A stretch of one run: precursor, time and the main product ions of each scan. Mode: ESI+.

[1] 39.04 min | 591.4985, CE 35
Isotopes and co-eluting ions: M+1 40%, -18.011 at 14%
peak_mz: 243.304, 261.209, 279.304, 313.284, 317.306, 335.204, 499.299, 517.519, 573.414
RA: 55, 171, 35, 677, 180, 512, 24, 21, 1000

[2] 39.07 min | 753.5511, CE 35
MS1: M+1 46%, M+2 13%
peak_mz: 313.126, 335.342, 405.446, 565.401, 575.631, 591.424, 623.503, 625.652, 717.157, 735.020
RA: 448, 149, 133, 220, 170, 215, 203, 135, 532, 1000

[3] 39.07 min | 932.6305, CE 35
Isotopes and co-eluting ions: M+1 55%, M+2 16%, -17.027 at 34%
peak_mz: 313.368, 493.428, 591.762, 592.433, 655.365, 681.366, 682.394, 771.601, 851.696, 897.832
RA: 184, 216, 224, 182, 1000, 948, 132, 146, 135, 135

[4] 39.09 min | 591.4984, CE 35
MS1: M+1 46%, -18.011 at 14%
peak_mz: 243.286, 261.260, 279.279, 313.366, 317.299, 335.232, 499.380, 573.435
RA: 45, 202, 35, 625, 130, 534, 32, 1000

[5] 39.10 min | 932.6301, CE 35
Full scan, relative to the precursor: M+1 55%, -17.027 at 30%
peak_mz: 313.301, 335.303, 572.905, 573.520, 588.456, 589.526, 591.237, 655.351, 717.342, 735.299
RA: 219, 194, 33, 350, 22, 40, 1000, 23, 26, 78

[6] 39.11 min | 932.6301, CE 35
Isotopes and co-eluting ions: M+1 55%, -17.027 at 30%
peak_mz: 313.004, 335.298, 573.099, 573.739, 591.380, 655.291, 656.437, 681.381, 697.908, 771.577
RA: 88, 108, 92, 131, 445, 1000, 96, 757, 94, 99

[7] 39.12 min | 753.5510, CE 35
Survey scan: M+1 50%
peak_mz: 291.075, 313.142, 435.340, 587.370, 675.242, 699.520, 707.452, 717.254, 735.003, 735.728
RA: 153, 599, 142, 154, 333, 662, 140, 255, 1000, 291

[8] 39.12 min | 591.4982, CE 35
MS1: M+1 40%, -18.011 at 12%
peak_mz: 243.298, 261.247, 279.287, 313.331, 317.262, 335.271, 499.668, 517.283, 572.846, 573.542
RA: 67, 197, 40, 888, 164, 548, 35, 31, 118, 1000

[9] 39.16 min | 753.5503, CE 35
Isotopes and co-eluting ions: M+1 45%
peak_mz: 313.330, 500.418, 657.335, 658.940, 692.327, 699.324, 716.736, 717.812, 735.090, 736.080
RA: 90, 184, 182, 91, 94, 267, 115, 362, 1000, 152

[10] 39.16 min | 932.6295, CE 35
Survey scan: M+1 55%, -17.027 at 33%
peak_mz: 335.383, 493.381, 573.340, 574.741, 591.367, 592.494, 655.464, 681.449, 735.351, 771.612
RA: 98, 97, 310, 95, 804, 97, 1000, 631, 91, 107

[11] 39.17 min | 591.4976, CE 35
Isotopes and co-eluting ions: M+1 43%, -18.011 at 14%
peak_mz: 243.171, 261.292, 279.277, 313.250, 317.270, 335.305, 499.183, 517.234, 573.364
RA: 46, 169, 35, 635, 155, 550, 33, 26, 1000

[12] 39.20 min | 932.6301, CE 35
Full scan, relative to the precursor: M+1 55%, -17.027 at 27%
peak_mz: 313.255, 317.286, 335.346, 573.380, 588.467, 589.542, 591.244, 735.357, 753.262
RA: 220, 29, 222, 388, 27, 35, 1000, 86, 22

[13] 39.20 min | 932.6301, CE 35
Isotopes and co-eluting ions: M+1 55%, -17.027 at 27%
peak_mz: 313.229, 573.416, 574.518, 591.324, 592.479, 655.443, 656.473, 674.372, 681.485, 771.618
RA: 200, 119, 101, 498, 95, 1000, 70, 78, 439, 117

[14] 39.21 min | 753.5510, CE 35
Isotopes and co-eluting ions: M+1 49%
peak_mz: 313.386, 369.421, 375.139, 573.367, 591.228, 617.964, 675.206, 699.380, 717.232, 735.327
RA: 140, 117, 169, 126, 134, 129, 218, 433, 143, 1000

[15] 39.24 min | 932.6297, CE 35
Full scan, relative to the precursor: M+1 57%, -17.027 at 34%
peak_mz: 313.287, 317.359, 335.334, 573.424, 588.393, 589.352, 591.209, 735.254, 753.133
RA: 195, 22, 229, 389, 30, 43, 1000, 79, 24

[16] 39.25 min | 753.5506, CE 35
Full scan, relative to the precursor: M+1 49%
peak_mz: 368.434, 369.275, 589.396, 633.484, 675.311, 699.487, 709.480, 717.515, 729.728, 735.367
RA: 193, 266, 218, 205, 412, 583, 281, 281, 190, 1000

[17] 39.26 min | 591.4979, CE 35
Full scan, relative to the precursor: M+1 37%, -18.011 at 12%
peak_mz: 243.186, 261.325, 313.310, 317.310, 335.339, 499.433, 573.359
RA: 47, 174, 661, 160, 576, 40, 1000

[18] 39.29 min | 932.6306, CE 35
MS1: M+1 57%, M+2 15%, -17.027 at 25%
peak_mz: 313.287, 335.315, 572.924, 573.537, 587.447, 588.519, 589.441, 591.245, 655.420, 735.364
RA: 222, 216, 49, 354, 20, 26, 37, 1000, 24, 85

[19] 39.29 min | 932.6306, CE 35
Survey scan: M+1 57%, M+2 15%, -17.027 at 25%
peak_mz: 313.309, 335.296, 573.415, 574.201, 590.756, 591.372, 592.397, 655.371, 681.441, 682.304
RA: 214, 394, 267, 177, 290, 899, 350, 1000, 877, 328

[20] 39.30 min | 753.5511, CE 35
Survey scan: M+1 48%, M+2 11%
peak_mz: 313.194, 401.312, 461.664, 579.001, 591.443, 657.443, 675.224, 699.750, 735.148, 736.021
RA: 137, 171, 193, 271, 242, 187, 161, 159, 1000, 175

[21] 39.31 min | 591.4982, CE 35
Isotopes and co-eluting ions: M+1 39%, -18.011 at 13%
peak_mz: 243.219, 261.264, 299.051, 313.315, 317.348, 333.351, 335.239, 499.483, 573.390
RA: 61, 173, 25, 728, 196, 23, 522, 55, 1000

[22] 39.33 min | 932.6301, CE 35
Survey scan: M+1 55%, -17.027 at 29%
peak_mz: 313.301, 335.229, 573.408, 588.484, 589.471, 590.671, 591.298, 655.434, 717.397, 735.323
RA: 263, 257, 448, 33, 56, 147, 1000, 32, 22, 96

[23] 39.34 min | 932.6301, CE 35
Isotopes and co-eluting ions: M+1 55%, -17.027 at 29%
peak_mz: 313.349, 335.150, 573.435, 590.686, 591.307, 653.490, 655.344, 656.556, 681.474, 915.549
RA: 206, 93, 121, 89, 285, 79, 1000, 85, 253, 80

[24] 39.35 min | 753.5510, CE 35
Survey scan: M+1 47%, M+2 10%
peak_mz: 369.220, 479.256, 556.248, 672.664, 699.413, 716.922, 717.643, 720.573, 734.769, 735.458
RA: 189, 171, 228, 168, 329, 164, 288, 164, 397, 1000

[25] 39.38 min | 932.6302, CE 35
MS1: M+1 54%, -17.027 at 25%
peak_mz: 313.249, 335.270, 573.403, 588.474, 589.446, 591.206, 655.372, 735.221, 753.111
RA: 245, 209, 421, 36, 50, 1000, 29, 89, 27

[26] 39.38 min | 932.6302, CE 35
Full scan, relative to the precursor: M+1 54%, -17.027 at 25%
peak_mz: 573.504, 591.175, 592.387, 655.399, 656.588, 681.416, 682.460, 714.701, 771.442, 866.197
RA: 191, 275, 139, 1000, 68, 681, 143, 73, 77, 105

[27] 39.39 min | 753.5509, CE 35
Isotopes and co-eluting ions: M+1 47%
peak_mz: 313.310, 340.837, 479.403, 590.535, 607.753, 675.302, 688.427, 693.126, 717.304, 735.291
RA: 161, 80, 87, 88, 120, 338, 83, 80, 93, 1000

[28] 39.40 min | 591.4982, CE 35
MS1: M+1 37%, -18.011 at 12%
peak_mz: 243.252, 261.273, 313.323, 317.264, 335.331, 499.497, 517.379, 573.373
RA: 51, 180, 692, 179, 530, 28, 22, 1000

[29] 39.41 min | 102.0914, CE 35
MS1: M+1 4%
peak_mz: 61.073, 85.051, 97.986, 99.008
RA: 516, 1000, 178, 368

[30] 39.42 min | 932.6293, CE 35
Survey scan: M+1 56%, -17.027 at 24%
peak_mz: 313.319, 317.228, 335.355, 573.353, 588.407, 589.418, 591.184, 655.356, 735.353, 753.300
RA: 224, 30, 219, 405, 25, 34, 1000, 23, 63, 22

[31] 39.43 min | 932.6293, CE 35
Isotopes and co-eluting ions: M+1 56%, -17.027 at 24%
peak_mz: 313.337, 573.428, 574.333, 591.240, 591.999, 655.273, 656.336, 681.428, 682.523, 771.556
RA: 208, 274, 117, 510, 214, 1000, 156, 651, 179, 160

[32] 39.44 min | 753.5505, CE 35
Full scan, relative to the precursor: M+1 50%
peak_mz: 369.443, 405.315, 573.462, 655.294, 675.194, 699.554, 709.520, 717.347, 735.270, 744.502
RA: 130, 134, 103, 106, 147, 126, 103, 414, 1000, 159

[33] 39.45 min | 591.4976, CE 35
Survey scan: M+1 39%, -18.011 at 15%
peak_mz: 261.327, 279.192, 313.310, 317.276, 335.360, 499.393, 517.463, 573.341
RA: 177, 23, 635, 170, 575, 31, 24, 1000

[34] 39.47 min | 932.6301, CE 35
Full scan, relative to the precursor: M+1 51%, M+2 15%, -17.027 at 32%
peak_mz: 313.284, 317.359, 335.231, 573.397, 587.592, 588.555, 589.573, 591.229, 735.271
RA: 244, 34, 218, 415, 31, 28, 47, 1000, 68

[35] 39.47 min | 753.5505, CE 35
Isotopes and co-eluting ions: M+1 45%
peak_mz: 313.378, 425.149, 591.229, 649.401, 657.346, 675.541, 681.533, 703.614, 717.393, 735.357
RA: 137, 82, 115, 104, 83, 109, 89, 80, 129, 1000

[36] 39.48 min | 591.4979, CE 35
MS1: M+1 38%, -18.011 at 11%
peak_mz: 243.299, 261.304, 279.262, 313.350, 317.310, 335.250, 499.363, 572.774, 573.414
RA: 57, 176, 24, 648, 143, 437, 42, 66, 1000

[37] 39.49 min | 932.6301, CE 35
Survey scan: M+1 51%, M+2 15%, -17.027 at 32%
peak_mz: 313.149, 335.303, 573.207, 591.360, 655.357, 656.197, 681.462, 682.495, 768.110, 772.578
RA: 446, 204, 287, 1000, 849, 140, 943, 231, 173, 148

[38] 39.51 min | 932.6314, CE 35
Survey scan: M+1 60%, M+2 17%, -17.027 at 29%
peak_mz: 313.282, 317.319, 335.262, 573.412, 587.420, 588.506, 589.670, 591.255, 655.335, 735.254
RA: 240, 23, 182, 420, 29, 32, 28, 1000, 21, 52

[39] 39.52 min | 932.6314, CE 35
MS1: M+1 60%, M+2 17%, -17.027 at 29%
peak_mz: 313.300, 335.303, 405.496, 519.351, 573.512, 591.162, 655.369, 656.176, 681.398, 682.263
RA: 172, 445, 88, 107, 260, 825, 1000, 144, 478, 250

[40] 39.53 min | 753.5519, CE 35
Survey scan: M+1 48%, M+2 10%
peak_mz: 361.390, 369.168, 479.134, 591.300, 675.462, 681.496, 699.382, 705.154, 717.338, 735.196
RA: 95, 114, 139, 97, 187, 124, 179, 216, 188, 1000

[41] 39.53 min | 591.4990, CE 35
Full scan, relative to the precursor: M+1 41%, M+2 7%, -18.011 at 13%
peak_mz: 261.268, 279.143, 313.330, 317.258, 335.336, 499.448, 517.323, 573.382
RA: 193, 21, 728, 149, 566, 23, 22, 1000

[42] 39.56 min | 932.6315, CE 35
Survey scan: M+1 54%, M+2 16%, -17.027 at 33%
peak_mz: 313.302, 335.266, 573.422, 587.321, 588.479, 589.492, 591.225, 655.421, 735.244
RA: 220, 205, 369, 22, 29, 58, 1000, 22, 96

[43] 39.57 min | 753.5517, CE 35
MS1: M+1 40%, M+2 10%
peak_mz: 431.394, 449.413, 591.486, 657.729, 675.340, 692.587, 699.291, 731.632, 734.584, 735.385
RA: 107, 92, 242, 91, 225, 216, 324, 122, 247, 1000

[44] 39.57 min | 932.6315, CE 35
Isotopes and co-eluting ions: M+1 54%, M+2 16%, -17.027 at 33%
peak_mz: 313.384, 335.322, 573.259, 574.363, 591.218, 655.392, 656.335, 681.543, 682.542, 771.795
RA: 219, 182, 265, 104, 546, 1000, 110, 523, 102, 59

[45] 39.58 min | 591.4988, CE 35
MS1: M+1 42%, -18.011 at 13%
peak_mz: 243.208, 261.302, 279.326, 299.258, 313.216, 317.348, 335.320, 499.129, 572.746, 573.398
RA: 66, 178, 31, 25, 724, 212, 517, 21, 77, 1000

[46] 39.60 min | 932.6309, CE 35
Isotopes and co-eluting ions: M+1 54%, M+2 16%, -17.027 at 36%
peak_mz: 313.261, 335.315, 572.917, 573.560, 587.651, 588.417, 589.474, 590.611, 591.248, 735.309
RA: 236, 218, 59, 378, 37, 29, 44, 79, 1000, 79

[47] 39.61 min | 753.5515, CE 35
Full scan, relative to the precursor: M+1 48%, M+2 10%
peak_mz: 312.727, 395.177, 497.297, 501.122, 533.748, 615.948, 675.439, 694.125, 735.158, 735.838
RA: 138, 150, 203, 131, 128, 138, 247, 181, 1000, 387

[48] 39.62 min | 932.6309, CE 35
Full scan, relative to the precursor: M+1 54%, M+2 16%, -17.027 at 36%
peak_mz: 313.168, 405.185, 573.357, 590.942, 591.733, 592.476, 655.377, 656.479, 681.553, 771.710
RA: 264, 141, 391, 359, 326, 111, 1000, 183, 650, 108

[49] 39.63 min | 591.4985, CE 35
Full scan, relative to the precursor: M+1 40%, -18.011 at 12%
peak_mz: 243.277, 261.221, 279.220, 299.281, 313.236, 317.269, 335.241, 499.377, 517.355, 573.371
RA: 61, 173, 20, 23, 671, 169, 537, 45, 28, 1000

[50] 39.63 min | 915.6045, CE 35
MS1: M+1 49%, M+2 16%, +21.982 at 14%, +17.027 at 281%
peak_mz: 588.312, 603.043, 657.562, 725.902, 732.581, 816.671, 855.010, 879.452, 896.916, 897.829
RA: 322, 611, 676, 397, 270, 306, 332, 648, 595, 1000

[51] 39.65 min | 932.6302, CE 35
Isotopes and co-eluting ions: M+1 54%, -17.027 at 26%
peak_mz: 313.362, 335.221, 573.422, 588.459, 589.641, 591.216, 655.378, 735.250, 753.264
RA: 207, 221, 412, 23, 36, 1000, 30, 93, 21

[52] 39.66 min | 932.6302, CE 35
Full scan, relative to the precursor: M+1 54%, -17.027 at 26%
peak_mz: 335.336, 573.401, 591.192, 653.530, 655.369, 656.657, 681.518, 682.469, 771.500, 915.432
RA: 55, 120, 227, 100, 1000, 74, 387, 60, 95, 115

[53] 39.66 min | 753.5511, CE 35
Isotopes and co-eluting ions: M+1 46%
peak_mz: 303.158, 313.125, 405.086, 573.049, 591.409, 675.536, 699.291, 717.054, 734.710, 735.501
RA: 121, 376, 235, 123, 328, 177, 542, 477, 499, 1000

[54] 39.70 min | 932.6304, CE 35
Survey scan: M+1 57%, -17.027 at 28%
peak_mz: 313.348, 335.287, 573.384, 588.364, 589.476, 591.197, 734.798, 735.450
RA: 222, 203, 396, 29, 41, 1000, 21, 59

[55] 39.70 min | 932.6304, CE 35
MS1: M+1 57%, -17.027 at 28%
peak_mz: 313.249, 573.454, 591.301, 592.207, 653.147, 655.395, 681.449, 753.427, 771.426, 924.492
RA: 84, 218, 514, 92, 93, 1000, 590, 97, 135, 99

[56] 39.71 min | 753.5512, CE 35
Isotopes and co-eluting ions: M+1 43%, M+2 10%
peak_mz: 405.449, 443.410, 461.318, 479.443, 591.460, 633.554, 675.251, 717.279, 735.250, 736.171
RA: 97, 94, 123, 91, 86, 88, 162, 113, 1000, 96

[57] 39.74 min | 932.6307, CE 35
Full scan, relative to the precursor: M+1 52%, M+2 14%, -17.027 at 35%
peak_mz: 313.264, 335.244, 572.932, 573.550, 587.448, 588.391, 589.444, 591.185, 655.449, 735.227
RA: 229, 221, 47, 294, 22, 24, 47, 1000, 25, 76

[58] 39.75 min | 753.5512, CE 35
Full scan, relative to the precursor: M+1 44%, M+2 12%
peak_mz: 313.274, 479.203, 497.180, 675.545, 698.452, 699.812, 710.766, 711.995, 717.555, 735.136
RA: 192, 167, 161, 159, 125, 112, 121, 126, 368, 1000

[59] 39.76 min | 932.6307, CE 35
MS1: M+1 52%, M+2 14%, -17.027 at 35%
peak_mz: 573.534, 591.265, 592.398, 653.034, 655.364, 656.539, 681.458, 682.423, 683.582, 915.596
RA: 410, 621, 103, 130, 1000, 107, 716, 122, 212, 95

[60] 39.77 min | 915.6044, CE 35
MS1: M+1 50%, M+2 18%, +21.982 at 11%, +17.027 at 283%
peak_mz: 674.163, 763.177, 775.199, 805.931, 831.093, 852.318, 853.953, 856.431, 869.329, 897.822
RA: 468, 559, 408, 802, 483, 288, 1000, 307, 817, 288

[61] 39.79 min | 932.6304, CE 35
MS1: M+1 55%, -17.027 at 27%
peak_mz: 313.284, 334.885, 519.453, 573.401, 591.232, 592.368, 653.496, 655.346, 681.412, 914.371
RA: 318, 92, 104, 247, 748, 332, 185, 655, 1000, 83

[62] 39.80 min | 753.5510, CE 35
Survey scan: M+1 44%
peak_mz: 479.257, 497.364, 591.688, 624.334, 681.553, 699.436, 715.258, 717.367, 734.903, 735.597
RA: 417, 230, 238, 223, 187, 304, 175, 277, 221, 1000

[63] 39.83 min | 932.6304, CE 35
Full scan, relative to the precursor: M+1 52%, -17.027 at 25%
peak_mz: 313.296, 317.356, 335.215, 573.433, 587.488, 588.654, 589.557, 590.658, 591.291, 735.242
RA: 275, 23, 250, 479, 26, 43, 54, 164, 1000, 102

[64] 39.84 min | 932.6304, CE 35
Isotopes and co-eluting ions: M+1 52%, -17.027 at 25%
peak_mz: 313.289, 335.172, 493.157, 573.429, 591.388, 653.460, 655.411, 656.375, 681.386, 771.358
RA: 108, 129, 101, 122, 380, 146, 1000, 238, 675, 164

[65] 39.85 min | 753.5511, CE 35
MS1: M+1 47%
peak_mz: 311.301, 497.185, 573.288, 607.414, 675.372, 699.430, 716.935, 717.543, 724.696, 735.437
RA: 101, 99, 82, 105, 227, 98, 97, 121, 82, 1000

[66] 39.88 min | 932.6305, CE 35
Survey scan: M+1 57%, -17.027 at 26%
peak_mz: 313.345, 335.220, 573.439, 587.378, 588.404, 589.446, 590.811, 591.423, 655.448, 735.247
RA: 288, 287, 510, 31, 40, 48, 299, 1000, 35, 99

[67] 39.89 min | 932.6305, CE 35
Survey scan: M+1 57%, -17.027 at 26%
peak_mz: 313.316, 335.146, 573.652, 591.277, 653.334, 655.318, 656.441, 681.420, 771.494, 853.883
RA: 161, 121, 163, 875, 249, 1000, 166, 685, 230, 127

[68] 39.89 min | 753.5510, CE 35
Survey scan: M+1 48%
peak_mz: 313.380, 387.211, 405.257, 505.507, 591.513, 675.688, 691.079, 699.593, 717.524, 735.385
RA: 163, 162, 145, 163, 125, 136, 116, 118, 169, 1000

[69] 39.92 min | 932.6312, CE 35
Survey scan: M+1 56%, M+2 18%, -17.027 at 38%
peak_mz: 313.358, 335.317, 572.913, 573.523, 587.443, 588.363, 589.425, 591.219, 735.363
RA: 240, 209, 28, 367, 22, 22, 46, 1000, 75

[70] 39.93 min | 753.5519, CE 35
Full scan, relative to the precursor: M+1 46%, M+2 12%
peak_mz: 313.251, 405.279, 573.522, 591.050, 657.371, 674.958, 699.191, 717.041, 733.902, 735.272
RA: 231, 185, 119, 132, 243, 166, 200, 138, 144, 1000

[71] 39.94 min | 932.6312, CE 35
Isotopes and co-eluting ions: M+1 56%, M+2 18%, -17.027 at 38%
peak_mz: 335.394, 493.328, 573.294, 591.209, 653.422, 655.362, 656.426, 681.504, 682.475, 772.426
RA: 255, 145, 239, 1000, 247, 798, 127, 217, 180, 100

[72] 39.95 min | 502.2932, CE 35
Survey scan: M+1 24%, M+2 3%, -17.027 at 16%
peak_mz: 269.339, 287.199, 330.299, 361.244, 441.129, 484.111
RA: 72, 107, 37, 557, 129, 1000

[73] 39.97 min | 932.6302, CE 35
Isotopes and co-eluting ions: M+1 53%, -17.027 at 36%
peak_mz: 313.333, 335.256, 573.364, 587.283, 588.479, 589.526, 590.657, 591.368, 735.356, 753.133
RA: 256, 235, 424, 26, 36, 45, 93, 1000, 75, 27

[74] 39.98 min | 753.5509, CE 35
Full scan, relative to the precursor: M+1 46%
peak_mz: 311.243, 313.253, 479.210, 497.145, 617.110, 633.352, 699.407, 717.197, 734.291, 735.271
RA: 150, 133, 163, 144, 193, 149, 320, 466, 345, 1000

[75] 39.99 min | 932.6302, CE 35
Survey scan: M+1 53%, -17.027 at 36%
peak_mz: 335.307, 573.564, 591.238, 592.499, 653.269, 654.925, 655.566, 681.402, 771.584, 852.482
RA: 324, 338, 881, 206, 1000, 204, 811, 924, 193, 225

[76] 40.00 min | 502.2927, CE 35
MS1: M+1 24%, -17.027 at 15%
peak_mz: 269.201, 287.229, 330.270, 361.392, 441.181, 484.137, 484.829
RA: 66, 67, 31, 532, 121, 1000, 22

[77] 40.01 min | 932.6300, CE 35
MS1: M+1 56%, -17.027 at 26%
peak_mz: 313.293, 317.339, 335.214, 573.379, 587.384, 588.428, 589.446, 590.712, 591.338, 735.387
RA: 250, 27, 246, 423, 33, 35, 41, 161, 1000, 77

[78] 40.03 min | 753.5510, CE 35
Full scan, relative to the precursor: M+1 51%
peak_mz: 313.343, 405.277, 479.239, 567.580, 587.671, 675.231, 697.450, 699.392, 717.322, 735.335
RA: 137, 97, 150, 129, 89, 305, 144, 336, 194, 1000

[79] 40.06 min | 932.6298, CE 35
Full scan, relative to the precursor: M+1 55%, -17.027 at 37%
peak_mz: 313.273, 317.320, 335.345, 573.433, 587.467, 588.493, 589.448, 591.166, 735.263
RA: 211, 32, 198, 390, 21, 29, 28, 1000, 90

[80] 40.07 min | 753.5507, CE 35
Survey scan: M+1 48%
peak_mz: 437.353, 590.373, 591.265, 601.428, 617.300, 671.347, 675.253, 717.475, 734.606, 735.401
RA: 120, 107, 301, 110, 228, 115, 223, 263, 225, 1000

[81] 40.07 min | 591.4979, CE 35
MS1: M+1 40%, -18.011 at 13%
peak_mz: 243.294, 261.293, 299.214, 313.344, 317.295, 335.289, 499.299, 517.343, 573.392
RA: 61, 191, 21, 606, 159, 511, 33, 26, 1000

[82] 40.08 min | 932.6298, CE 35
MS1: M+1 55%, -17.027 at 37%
peak_mz: 313.258, 573.447, 591.209, 592.396, 653.289, 655.250, 656.452, 681.455, 682.623, 683.418
RA: 289, 368, 997, 179, 381, 1000, 151, 748, 182, 176

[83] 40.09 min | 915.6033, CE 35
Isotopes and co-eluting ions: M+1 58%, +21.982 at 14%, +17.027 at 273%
peak_mz: 369.230, 573.265, 675.409, 704.978, 709.407, 753.603, 879.857, 896.625, 897.352, 898.583
RA: 591, 535, 959, 759, 451, 963, 585, 1000, 365, 499

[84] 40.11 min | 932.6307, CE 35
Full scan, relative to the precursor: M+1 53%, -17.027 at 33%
peak_mz: 313.296, 335.311, 573.390, 588.502, 589.494, 590.611, 591.255, 655.315, 735.480, 753.036
RA: 255, 230, 442, 33, 35, 94, 1000, 24, 69, 29

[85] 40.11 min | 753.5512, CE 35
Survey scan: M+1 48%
peak_mz: 335.239, 461.259, 591.331, 633.331, 657.539, 675.435, 699.438, 712.279, 717.253, 735.361
RA: 71, 82, 141, 84, 187, 171, 99, 89, 390, 1000

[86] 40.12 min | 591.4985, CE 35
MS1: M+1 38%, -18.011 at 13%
peak_mz: 243.293, 261.151, 279.118, 299.355, 313.341, 317.341, 335.264, 499.510, 573.346
RA: 55, 175, 30, 23, 571, 161, 518, 25, 1000

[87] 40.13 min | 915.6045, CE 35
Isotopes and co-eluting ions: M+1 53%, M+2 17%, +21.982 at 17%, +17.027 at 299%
peak_mz: 343.128, 486.316, 514.340, 552.323, 768.548, 785.978, 816.500, 846.338, 854.423, 878.989
RA: 96, 365, 448, 310, 739, 1000, 630, 368, 438, 562

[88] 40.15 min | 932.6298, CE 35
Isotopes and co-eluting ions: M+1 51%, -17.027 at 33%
peak_mz: 313.281, 335.366, 573.502, 587.350, 588.466, 589.417, 591.236, 735.225
RA: 234, 212, 423, 27, 22, 39, 1000, 76

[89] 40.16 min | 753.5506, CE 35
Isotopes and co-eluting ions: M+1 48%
peak_mz: 283.101, 419.285, 483.022, 497.359, 573.522, 675.393, 707.984, 717.151, 734.335, 735.427
RA: 86, 127, 80, 96, 77, 78, 123, 214, 80, 1000

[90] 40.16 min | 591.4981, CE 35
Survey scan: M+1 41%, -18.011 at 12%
peak_mz: 243.245, 261.188, 279.203, 313.311, 317.272, 335.295, 499.342, 573.389
RA: 72, 182, 37, 579, 179, 537, 34, 1000

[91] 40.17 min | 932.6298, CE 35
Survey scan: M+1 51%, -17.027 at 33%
peak_mz: 335.238, 573.669, 574.528, 591.383, 653.353, 655.419, 681.400, 682.897, 735.191, 914.672
RA: 157, 307, 84, 730, 420, 1000, 765, 254, 94, 100

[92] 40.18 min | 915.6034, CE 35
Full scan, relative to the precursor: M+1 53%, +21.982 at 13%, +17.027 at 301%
peak_mz: 376.320, 507.281, 582.351, 673.385, 683.550, 735.401, 818.593, 871.539, 896.520, 897.456
RA: 448, 501, 899, 784, 277, 278, 519, 306, 503, 1000

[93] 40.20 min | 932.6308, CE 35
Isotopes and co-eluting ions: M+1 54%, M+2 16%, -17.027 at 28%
peak_mz: 313.286, 335.337, 572.861, 573.540, 588.514, 589.489, 591.225, 735.385
RA: 214, 204, 37, 386, 26, 31, 1000, 82

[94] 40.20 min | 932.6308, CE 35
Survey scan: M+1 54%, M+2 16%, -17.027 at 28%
peak_mz: 313.353, 335.261, 493.249, 573.347, 574.594, 591.380, 653.412, 655.286, 656.455, 681.371
RA: 141, 401, 135, 254, 216, 950, 440, 1000, 143, 729

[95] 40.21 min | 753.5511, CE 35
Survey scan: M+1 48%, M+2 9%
peak_mz: 413.074, 479.353, 499.154, 573.344, 591.310, 675.248, 716.247, 716.971, 734.460, 735.432
RA: 308, 407, 335, 450, 367, 646, 293, 413, 343, 1000

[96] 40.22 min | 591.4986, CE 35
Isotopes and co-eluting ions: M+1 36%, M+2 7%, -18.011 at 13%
peak_mz: 243.190, 261.208, 279.168, 313.319, 317.334, 335.257, 499.381, 573.365
RA: 56, 185, 25, 590, 130, 447, 56, 1000

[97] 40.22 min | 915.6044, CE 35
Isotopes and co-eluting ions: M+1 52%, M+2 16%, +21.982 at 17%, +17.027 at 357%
peak_mz: 337.193, 580.121, 677.390, 697.551, 787.242, 844.878, 848.817, 869.044, 896.906, 897.787
RA: 414, 279, 229, 236, 1000, 385, 581, 646, 264, 272

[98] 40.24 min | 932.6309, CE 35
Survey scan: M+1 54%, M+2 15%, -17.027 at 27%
peak_mz: 313.266, 335.268, 573.384, 587.435, 588.305, 589.495, 591.220, 735.464
RA: 227, 199, 432, 20, 31, 37, 1000, 68

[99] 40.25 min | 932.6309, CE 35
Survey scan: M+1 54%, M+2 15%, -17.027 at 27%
peak_mz: 313.361, 335.292, 573.509, 590.864, 591.480, 653.491, 655.324, 681.301, 683.447, 735.577
RA: 173, 264, 185, 300, 372, 220, 1000, 236, 290, 152

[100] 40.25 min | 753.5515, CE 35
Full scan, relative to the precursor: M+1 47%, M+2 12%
peak_mz: 369.387, 405.338, 415.434, 442.956, 479.493, 554.429, 591.471, 675.063, 717.470, 735.301
RA: 144, 219, 131, 159, 121, 128, 181, 171, 160, 1000

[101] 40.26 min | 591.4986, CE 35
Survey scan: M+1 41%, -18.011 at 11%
peak_mz: 261.267, 279.160, 313.314, 317.203, 335.256, 499.451, 517.469, 573.423
RA: 208, 26, 663, 177, 513, 41, 20, 1000

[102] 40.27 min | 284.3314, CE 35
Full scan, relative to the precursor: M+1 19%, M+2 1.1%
peak_mz: 94.961, 239.304, 243.176, 248.174, 253.203, 256.274, 266.146, 267.088, 268.082, 269.045
RA: 36, 51, 21, 64, 101, 46, 255, 242, 1000, 267

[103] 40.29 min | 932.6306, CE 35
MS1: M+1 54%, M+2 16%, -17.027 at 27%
peak_mz: 573.505, 591.218, 592.540, 653.228, 654.290, 655.368, 656.330, 681.406, 683.227, 771.653
RA: 308, 832, 171, 443, 130, 1000, 206, 437, 416, 105

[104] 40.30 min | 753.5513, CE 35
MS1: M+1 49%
peak_mz: 372.671, 419.652, 478.953, 496.309, 573.442, 591.120, 699.454, 717.643, 730.224, 735.195
RA: 80, 76, 61, 56, 90, 152, 64, 107, 57, 1000

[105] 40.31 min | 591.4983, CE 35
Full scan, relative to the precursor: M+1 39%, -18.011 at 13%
peak_mz: 243.244, 261.202, 313.245, 317.323, 335.303, 499.518, 573.435
RA: 49, 186, 682, 158, 488, 30, 1000

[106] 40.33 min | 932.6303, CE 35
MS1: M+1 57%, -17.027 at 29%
peak_mz: 313.373, 317.355, 335.333, 573.401, 589.497, 591.257, 735.453, 753.116
RA: 227, 30, 201, 387, 39, 1000, 70, 23

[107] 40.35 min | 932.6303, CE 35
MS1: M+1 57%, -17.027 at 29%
peak_mz: 313.322, 335.403, 573.407, 591.255, 592.142, 653.360, 655.409, 681.405, 682.605, 771.514
RA: 162, 190, 299, 1000, 178, 287, 440, 235, 94, 133

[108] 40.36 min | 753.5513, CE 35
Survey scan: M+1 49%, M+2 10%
peak_mz: 313.686, 351.077, 405.237, 479.233, 501.462, 591.261, 642.759, 675.345, 699.069, 735.430
RA: 103, 65, 230, 115, 70, 274, 66, 74, 218, 1000

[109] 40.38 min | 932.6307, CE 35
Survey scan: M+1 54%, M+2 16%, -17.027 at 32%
peak_mz: 312.807, 491.453, 573.470, 591.285, 605.748, 653.410, 655.556, 681.233, 683.364, 850.781
RA: 187, 140, 322, 1000, 157, 290, 759, 457, 212, 217

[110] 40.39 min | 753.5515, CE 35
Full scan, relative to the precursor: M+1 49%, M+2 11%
peak_mz: 405.209, 517.288, 595.212, 643.619, 675.585, 699.625, 703.665, 716.505, 717.533, 735.298
RA: 108, 142, 186, 174, 415, 138, 120, 169, 344, 1000

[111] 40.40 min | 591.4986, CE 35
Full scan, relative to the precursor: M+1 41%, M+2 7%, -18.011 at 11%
peak_mz: 261.254, 279.169, 299.372, 313.261, 317.346, 335.244, 499.470, 517.342, 573.370
RA: 205, 35, 23, 621, 177, 528, 29, 23, 1000

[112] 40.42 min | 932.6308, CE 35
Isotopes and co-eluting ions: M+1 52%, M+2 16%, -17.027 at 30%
peak_mz: 313.293, 334.919, 491.088, 573.272, 587.603, 591.381, 653.474, 655.326, 681.430, 734.982
RA: 363, 102, 105, 278, 124, 1000, 507, 268, 314, 90

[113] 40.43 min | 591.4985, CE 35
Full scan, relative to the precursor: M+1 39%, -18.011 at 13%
peak_mz: 243.287, 261.223, 279.306, 299.293, 313.300, 317.212, 335.294, 499.467, 573.383
RA: 66, 208, 24, 26, 568, 147, 491, 24, 1000

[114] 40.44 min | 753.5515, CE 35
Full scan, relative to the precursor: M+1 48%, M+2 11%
peak_mz: 293.347, 423.222, 497.160, 591.468, 657.501, 675.472, 679.031, 717.286, 734.752, 735.388
RA: 104, 90, 104, 130, 112, 273, 113, 362, 257, 1000

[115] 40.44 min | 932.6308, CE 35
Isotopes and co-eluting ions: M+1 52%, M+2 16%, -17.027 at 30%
peak_mz: 313.143, 335.233, 493.383, 573.443, 591.162, 653.314, 655.328, 681.490, 683.394, 915.816
RA: 197, 131, 92, 443, 1000, 655, 804, 603, 267, 124

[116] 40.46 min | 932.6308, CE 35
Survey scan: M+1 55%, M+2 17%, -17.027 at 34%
peak_mz: 313.235, 317.341, 335.280, 573.460, 587.563, 588.492, 589.506, 591.205, 735.406, 752.896
RA: 248, 21, 224, 401, 22, 33, 35, 1000, 99, 22

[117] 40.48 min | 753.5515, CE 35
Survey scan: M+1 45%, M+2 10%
peak_mz: 313.390, 341.325, 423.467, 460.988, 591.485, 675.307, 699.139, 717.290, 735.394, 736.544
RA: 502, 160, 292, 165, 205, 588, 475, 289, 1000, 212

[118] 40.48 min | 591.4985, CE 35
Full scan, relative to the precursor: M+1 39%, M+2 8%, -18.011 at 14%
peak_mz: 243.290, 261.290, 279.297, 313.352, 317.323, 335.218, 573.366
RA: 56, 195, 26, 667, 148, 471, 1000

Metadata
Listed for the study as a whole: Physcomitrium patens, blank sample
MS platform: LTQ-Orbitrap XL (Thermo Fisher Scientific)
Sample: tissue: gametophore; treatment: 18O treatment; strain: Gransden
Dataset: Physcomitrella patens metabolite analysis using stable isotopes
